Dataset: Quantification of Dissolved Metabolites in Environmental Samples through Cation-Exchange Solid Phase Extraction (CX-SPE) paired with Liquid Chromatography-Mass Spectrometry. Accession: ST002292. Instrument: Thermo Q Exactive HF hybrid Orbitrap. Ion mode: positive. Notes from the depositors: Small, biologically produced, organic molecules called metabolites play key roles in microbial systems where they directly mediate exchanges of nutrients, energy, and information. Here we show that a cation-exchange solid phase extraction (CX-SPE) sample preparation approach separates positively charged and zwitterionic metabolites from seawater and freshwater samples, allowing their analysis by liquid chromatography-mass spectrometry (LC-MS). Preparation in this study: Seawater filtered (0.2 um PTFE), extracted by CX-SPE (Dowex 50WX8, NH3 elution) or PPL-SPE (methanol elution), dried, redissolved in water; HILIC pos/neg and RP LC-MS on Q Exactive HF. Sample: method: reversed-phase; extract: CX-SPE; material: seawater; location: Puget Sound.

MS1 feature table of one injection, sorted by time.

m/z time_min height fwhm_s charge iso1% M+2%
91.030 13.81 1.6e5 4 - - -
102.041 13.81 7.3e4 8 - - -
447.348 13.84 7.9e4 7 1 31 -
553.391 13.85 1.4e5 3 1 28 -
576.467 13.85 8.3e4 3 1 33 -
102.092 13.89 1.6e5 6 - - -
368.389 13.95 1.4e5 3 1 24 -
91.030 14.01 1.7e5 12 - - -
670.469 14.01 7.8e4 3 1 44 -
509.505 14.03 7.3e4 3 - - -
776.234 14.11 1.4e5 2 1 64 48
564.430 14.14 1.2e5 3 1 30 -
132.035 14.15 6.6e4 87 - - -
484.473 14.15 1.7e5 5 1 30 -
95.050 14.19 9.9e4 73 - - -
188.564 14.20 1.6e5 24 - - -
207.018 14.21 7.8e4 164 - - -
91.030 14.23 1.6e5 3 - - -
139.988 14.23 2.2e5 246 - - -
215.090 14.25 1.2e5 164 - - -
184.986 14.26 7.0e4 147 - - -
216.940 14.31 1.2e5 171 - - -
91.030 14.33 1.6e5 3 - - -
111.522 14.35 6.9e4 5 - - -
698.500 14.36 7.2e4 3 1 48 -
141.984 14.38 8.4e4 165 - - -
559.518 14.41 3.0e5 4 1 43 -
91.030 14.41 1.7e5 6 - - -
582.594 14.41 1.6e5 4 1 40 -
91.030 14.47 1.6e5 3 - - -
850.253 14.51 9.8e4 3 1 84 64
91.030 14.52 1.5e5 3 - - -
91.030 14.59 1.6e5 3 - - -
318.211 14.60 2.7e5 3 2 42 -
553.370 14.60 1.6e5 3 1 34 -
599.366 14.60 7.1e4 3 1 30 -
181.015 14.60 1.5e5 193 - - -
338.724 14.60 9.6e4 2 2 34 -
391.285 14.64 2.1e5 3 - - -
214.943 14.64 1.7e5 297 - - -
447.348 14.64 1.4e5 2 - - -
138.092 14.65 6.6e4 301 - - -
91.030 14.66 1.6e5 2 - - -
112.018 14.73 3.0e5 214 - - -
132.531 14.73 2.2e5 165 - - -
91.030 14.75 1.5e5 7 - - -
130.159 14.76 6.6e4 326 - - -
587.550 14.76 2.5e5 4 1 36 10
610.626 14.76 1.4e5 4 - - -
111.522 14.77 6.8e4 7 - - -
199.988 14.81 7.8e4 2 - - -
183.010 14.81 6.7e4 83 - - -
447.348 14.83 1.2e5 1 - - -
91.030 14.85 1.8e5 7 - - -
412.744 14.86 1.3e5 3 2 55 -
392.231 14.86 7.5e4 3 2 53 -
233.872 15.01 1.1e5 145 - - -
231.875 15.07 1.1e5 161 - - -
91.030 15.08 1.6e5 104 - - -
132.048 15.09 1.5e5 318 - - -
593.599 15.10 2.1e5 5 1 41 9
684.204 15.11 3.2e5 3 1 61 37
679.432 15.16 1.6e5 3 1 44 -
264.160 15.20 1.4e5 344 - - -
291.831 15.25 7.1e4 117 - - -
110.522 15.36 1.2e5 10 - - -
447.348 15.47 6.6e4 2 - - -
758.223 15.50 1.6e5 4 1 73 50
258.149 15.57 1.3e5 387 - - -
210.113 15.63 1.2e5 316 - - -
132.102 15.64 2.2e5 378 - - -
209.108 15.65 1.7e5 388 - - -
316.155 15.65 8.6e4 314 - - -
206.154 15.67 2.9e5 376 - - -
110.522 15.70 7.8e4 4 - - -
447.348 15.71 6.8e4 2 - - -
110.061 15.72 1.4e5 473 - - -
210.205 15.72 7.4e4 327 - - -
568.567 15.76 2.8e5 7 1 40 -
101.116 15.82 3.2e5 327 - - -
832.242 15.83 8.8e4 5 - - -
110.522 15.83 7.0e4 6 - - -
833.242 15.85 6.7e4 5 1 80 39
110.522 15.87 6.5e4 2 - - -
415.212 15.87 1.1e5 277 - - -
110.522 15.93 7.0e4 7 - - -
107.050 15.97 4.6e5 481 - - -
223.989 15.97 2.5e5 612 - - -
268.064 16.00 7.1e4 326 - - -
155.154 16.02 3.0e5 377 - - -
152.107 16.16 2.5e5 380 - - -
596.599 16.33 7.4e4 8 1 43 -
181.012 16.33 1.4e5 113 - - -
824.772 16.79 7.2e4 21 1 64 -
162.907 16.80 1.1e5 109 - - -
203.934 16.88 7.0e4 106 - - -
432.239 16.90 1.1e5 230 - - -
214.180 17.04 1.0e5 181 - - -
233.202 17.04 9.5e4 232 - - -
97.085 17.07 1.4e5 100 - - -
